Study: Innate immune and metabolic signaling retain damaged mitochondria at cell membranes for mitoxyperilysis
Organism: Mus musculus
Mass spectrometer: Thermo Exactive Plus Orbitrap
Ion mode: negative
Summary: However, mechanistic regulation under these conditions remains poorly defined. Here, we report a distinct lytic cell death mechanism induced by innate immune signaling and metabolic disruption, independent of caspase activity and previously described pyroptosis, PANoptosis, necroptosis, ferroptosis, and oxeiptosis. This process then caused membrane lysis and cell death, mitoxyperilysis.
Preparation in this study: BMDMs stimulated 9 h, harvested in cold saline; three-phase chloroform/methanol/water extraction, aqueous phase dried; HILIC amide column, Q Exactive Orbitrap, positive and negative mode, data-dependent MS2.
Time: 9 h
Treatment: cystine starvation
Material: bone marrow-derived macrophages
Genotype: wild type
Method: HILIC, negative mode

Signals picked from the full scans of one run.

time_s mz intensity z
790 305.081 5.3e4 -
790 96.970 5.3e4 -
790 431.230 5.3e4 1
790 217.030 4.4e4 -
793 304.047 7.1e5 -
793 279.148 2.9e5 -
793 134.023 2.3e5 -
793 330.069 1.9e5 -
793 71.054 1.5e5 -
793 192.034 1.5e5 -
793 267.187 1.5e5 -
793 365.091 1.4e5 -
793 281.145 1.2e5 -
793 267.160 8.9e4 -
793 62.861 8.2e4 -
793 267.137 6.6e4 -
793 293.033 6.4e4 -
793 325.032 6.0e4 -
793 245.114 5.7e4 -
793 461.207 5.5e4 -
793 409.236 5.1e4 -
793 274.112 4.5e4 -
793 399.061 4.1e4 -
795 108.020 2.2e5 -
795 283.068 2.1e5 -
795 535.153 1.4e5 -
795 266.958 1.4e5 -
795 571.131 1.1e5 -
795 275.103 1.1e5 -
795 125.900 1.1e5 -
795 267.022 1.0e5 -
795 163.840 9.8e4 -
795 136.028 8.5e4 -
795 66.895 8.4e4 -
795 299.116 8.2e4 -
795 192.052 7.4e4 -
795 266.952 6.6e4 -
795 266.984 5.8e4 -
795 127.897 5.8e4 -
795 573.129 5.5e4 -
795 66.645 5.0e4 -
797 366.159 2.5e5 1
797 144.970 9.5e4 -
797 339.078 7.0e4 -
797 197.973 6.0e4 -
797 185.118 5.1e4 -
797 233.060 4.8e4 -
797 141.980 4.7e4 -
797 267.130 4.4e4 -
800 264.144 1.8e5 -
800 267.189 1.4e5 -
800 174.077 8.0e4 -
800 91.633 6.9e4 -
800 188.035 5.2e4 -
802 215.033 1.7e5 -
802 165.837 9.1e4 -
802 464.301 7.1e4 -
802 92.025 5.8e4 -
802 391.198 5.2e4 -
805 314.209 2.4e5 -
805 267.121 2.0e5 -
805 166.984 1.5e5 -
805 363.062 1.4e5 -
805 216.087 1.3e5 -
805 267.023 9.4e4 -
805 79.957 4.5e4 -
807 557.331 6.6e5 1
807 291.101 3.7e5 -
807 350.185 1.2e5 -
809 262.093 1.6e5 -
809 177.041 1.2e5 -
809 127.040 4.9e4 -
809 127.897 4.7e4 -
812 749.936 1.8e5 2
812 244.082 1.2e5 -
812 266.959 1.2e5 -
812 474.182 8.0e4 -
812 99.045 4.5e4 -
812 461.240 4.5e4 -
812 163.026 4.5e4 -
814 307.051 2.6e5 -
814 108.020 2.5e5 -
814 306.044 2.5e5 -
814 224.060 1.6e5 -
814 91.633 1.1e5 -
814 334.177 1.1e5 -
814 66.895 8.8e4 -
814 62.861 8.3e4 -
814 371.193 6.2e4 -
817 279.102 4.6e5 -
817 166.837 4.1e5 -
817 330.167 2.6e5 -
817 136.862 2.2e5 -
817 334.123 1.9e5 -
817 267.027 1.9e5 -
817 290.088 1.8e5 -
817 708.895 1.5e5 -
817 192.053 1.1e5 -
817 706.902 1.1e5 2
817 735.919 9.5e4 2
817 189.034 9.0e4 -
817 676.891 7.5e4 -
817 482.254 6.4e4 -
817 201.088 6.2e4 -
817 266.063 4.9e4 -
819 736.926 1.4e5 2
821 61.988 8.2e5 -
821 137.987 3.3e5 -
821 486.257 1.3e5 -
821 125.900 1.2e5 -
821 397.245 1.1e5 -
821 328.224 6.1e4 -
821 326.208 4.9e4 -
821 425.182 4.8e4 -
821 364.201 4.5e4 -
821 440.150 4.5e4 -
824 363.112 5.2e5 1
824 198.090 3.1e5 -
824 123.902 2.5e5 -
824 466.211 2.0e5 -
824 234.080 1.6e5 -
824 200.087 9.0e4 -
824 222.135 8.0e4 -
824 125.899 7.2e4 -
824 151.026 6.8e4 -
824 99.009 6.3e4 -
824 468.208 5.8e4 -
824 167.837 5.3e4 -
824 320.128 4.8e4 -
824 831.411 4.5e4 -
826 447.192 2.1e5 1
826 166.834 1.6e5 -
826 155.911 1.0e5 -
826 157.908 6.1e4 -
826 169.834 4.4e4 -
829 266.089 6.0e5 -
829 302.066 4.5e5 -
829 302.151 2.7e5 -
829 150.042 2.5e5 -
829 183.016 1.3e5 -
829 304.063 1.2e5 -
829 128.999 1.1e5 -
829 130.996 7.3e4 -
829 529.200 7.2e4 -
831 70.946 7.7e5 -
831 72.943 6.3e5 -
831 402.122 1.5e5 1
831 366.146 1.2e5 1
831 74.940 1.0e5 -
834 123.949 5.5e4 -
838 263.140 8.9e5 1
841 140.976 3.6e5 -
841 142.973 3.2e5 -
841 87.972 3.0e5 -
841 329.127 2.8e5 1
841 195.976 1.4e5 -
841 850.961 7.4e4 2
841 370.154 6.7e4 -
846 851.968 3.7e5 2
846 89.970 1.8e5 -
846 837.952 1.5e5 2
846 236.079 1.0e5 -
846 459.239 7.9e4 -
846 824.943 7.8e4 2
846 702.877 7.5e4 2
846 495.216 7.4e4 -
846 108.920 4.1e4 -
848 330.167 3.8e5 1
848 838.961 2.4e5 2
848 810.928 1.4e5 2
848 364.188 7.2e4 -
848 344.219 5.8e4 -
848 127.873 5.4e4 -
851 239.059 8.8e5 1
851 193.979 1.1e5 -
851 197.973 7.6e4 -
851 171.832 5.1e4 -
851 352.133 4.9e4 -
851 393.191 4.7e4 -
851 391.199 4.6e4 -
853 261.127 7.8e5 1
853 265.132 3.8e5 -
853 330.203 2.4e5 1
853 169.834 1.3e5 -
853 267.129 1.3e5 -
853 144.970 1.1e5 -
853 332.952 9.8e4 -
853 314.980 9.0e4 -
853 387.225 7.1e4 -
853 481.176 6.4e4 -
853 125.946 6.2e4 -
853 319.133 6.0e4 -
853 366.180 6.0e4 -
853 230.153 5.9e4 -
853 334.948 5.3e4 -
853 401.241 4.8e4 -
855 200.048 1.0e6 1
855 291.944 9.1e5 1
855 197.808 5.7e5 -
855 96.922 4.7e5 -
855 195.811 4.1e5 -
855 261.055 4.0e5 1
855 295.937 2.8e5 -
855 199.805 2.6e5 -
855 257.994 2.1e5 -
855 259.991 1.4e5 -
855 357.214 1.4e5 -
855 330.955 1.3e5 -
855 312.983 1.0e5 -
855 227.067 8.2e4 -
855 427.256 7.7e4 -
855 293.175 7.6e4 -
855 171.832 6.9e4 -
855 297.005 6.8e4 -
855 227.104 6.7e4 -
855 201.802 6.7e4 -
855 273.972 6.1e4 -
855 165.069 5.3e4 -
855 405.214 5.2e4 -
855 601.335 4.8e4 -
855 166.051 4.4e4 -
855 840.963 4.1e4 -
858 148.864 1.1e6 -
858 187.038 1.9e5 -
858 540.205 1.7e5 -
858 318.113 1.7e5 -
858 170.833 1.6e5 -
858 234.080 1.4e5 -
858 172.830 1.0e5 -
858 157.051 7.5e4 -
858 542.201 7.2e4 -
858 504.228 7.1e4 -
858 129.870 7.0e4 -
858 162.819 5.8e4 -
858 829.446 5.6e4 -
858 125.873 5.6e4 -
858 297.934 5.4e4 -
858 616.237 5.4e4 -
858 652.213 5.3e4 -
858 182.032 4.9e4 -
858 192.958 4.7e4 -
858 164.815 4.2e4 -
860 167.835 4.8e5 -
860 829.954 3.0e5 2
860 267.080 2.3e5 -
860 145.051 1.2e5 -
860 169.832 9.6e4 -
860 353.118 7.7e4 -
860 162.862 5.1e4 -
860 803.433 5.0e4 -
860 83.025 4.6e4 -
860 360.177 4.5e4 -
863 816.946 8.5e5 2
863 803.938 4.1e5 2
863 823.953 2.1e5 2
863 190.051 1.2e5 -
863 127.873 1.1e5 -
863 226.031 8.9e4 -
863 146.061 7.1e4 -
863 143.035 6.5e4 -
863 144.045 6.3e4 -
863 180.033 6.2e4 -
863 331.124 6.1e4 -
865 789.922 6.6e5 2
865 300.193 3.8e5 1
865 261.953 2.5e5 -
865 431.233 1.7e5 -
865 261.124 1.6e5 -
865 467.210 1.5e5 -
865 224.010 1.3e5 -
865 189.034 1.2e5 -
865 207.077 1.1e5 -
865 168.061 1.0e5 -
865 226.007 9.0e4 -
865 221.984 7.0e4 -
865 239.988 6.5e4 -
865 338.166 5.4e4 -
865 72.993 5.1e4 -
865 428.251 4.3e4 -
867 257.960 1.0e6 1
867 166.018 9.3e5 1
867 243.062 6.5e5 1
867 170.829 5.4e5 -
867 130.051 4.3e5 -
867 335.050 3.1e5 -
867 166.064 2.5e5 -
867 337.047 2.3e5 -
867 336.169 2.1e5 -
867 233.086 1.1e5 -
867 782.914 1.1e5 2
867 371.230 1.0e5 -
867 403.114 9.6e4 -
867 279.084 9.5e4 -
867 263.950 9.1e4 -
867 88.040 8.5e4 -
867 283.068 8.5e4 -
867 332.161 7.5e4 -
867 387.189 7.2e4 -
867 241.985 6.6e4 -
867 318.149 4.2e4 -
867 155.046 4.1e4 -
870 215.033 6.8e5 -
870 242.078 4.2e5 -
870 832.965 4.0e5 1
870 170.832 2.1e5 -
870 201.088 1.9e5 -
870 156.847 1.7e5 -
870 286.177 1.4e5 -
870 154.850 1.3e5 -
870 364.188 1.2e5 -
870 279.052 1.0e5 -
870 454.267 7.9e4 -
870 233.060 7.7e4 -
870 153.031 7.2e4 -
872 290.088 2.9e5 1
872 812.873 1.8e5 -
872 868.431 1.3e5 -
872 814.372 1.0e5 -
872 856.422 9.6e4 -
872 152.937 9.3e4 -
872 330.203 7.9e4 -
874 855.920 1.9e5 -
874 850.840 1.4e5 1
874 854.922 1.2e5 2
874 849.841 1.1e5 2
874 887.806 1.1e5 1
874 154.934 5.9e4 -
874 125.946 5.7e4 -
874 870.436 4.2e4 -
877 891.887 9.7e4 2
877 170.911 7.7e4 -
877 108.872 7.6e4 -
877 222.796 4.8e4 -
879 486.553 1.2e6 -
879 560.487 1.2e6 -
879 706.356 1.1e6 -
879 704.359 1.0e6 -
879 478.564 1.0e6 -
879 708.354 9.9e5 -
879 338.689 9.6e5 -
879 634.420 9.5e5 -
879 114.894 8.9e5 -
879 628.428 8.2e5 -
879 412.621 6.7e5 -
879 552.496 6.7e5 -
879 132.946 6.0e5 -
879 702.362 5.9e5 -
879 780.290 5.8e5 1
879 778.292 4.2e5 1
879 562.484 3.9e5 -
879 710.351 3.9e5 -
879 636.418 3.7e5 -
879 488.551 3.6e5 -
879 784.284 3.4e5 -
879 188.826 2.7e5 -
879 626.431 2.7e5 -
879 264.756 2.4e5 -
879 712.348 2.3e5 -
879 414.618 2.2e5 -
879 134.943 2.0e5 -
879 776.296 1.8e5 -
879 564.481 1.7e5 -
879 856.220 1.6e5 -
879 744.321 1.6e5 -
879 340.686 1.6e5 -
879 638.415 1.5e5 -
879 852.226 1.3e5 -
879 135.921 1.3e5 -
879 700.365 1.2e5 -
879 294.732 1.1e5 -
879 743.322 1.0e5 -
879 858.218 1.0e5 -
879 742.324 9.9e4 -
879 818.254 7.5e4 -
879 292.735 6.9e4 -
879 296.729 6.8e4 -
879 316.723 6.5e4 -
879 106.923 6.2e4 -
879 318.720 6.0e4 -
879 232.975 5.0e4 -
882 720.899 1.0e5 -
882 856.924 7.7e4 -
882 60.017 7.6e4 -
882 868.931 6.9e4 2
884 311.107 3.6e5 -
884 277.086 1.8e5 -
884 168.914 1.5e5 -
884 229.134 8.1e4 -
884 127.870 6.5e4 -
884 117.056 6.2e4 -
886 227.140 1.1e6 -
886 307.112 5.9e5 1
886 127.874 1.1e5 -
886 192.958 9.8e4 -
886 326.064 6.8e4 -
886 166.984 6.8e4 -
886 137.024 6.1e4 -
886 185.082 5.0e4 -
886 217.003 4.8e4 -
886 320.161 4.4e4 -
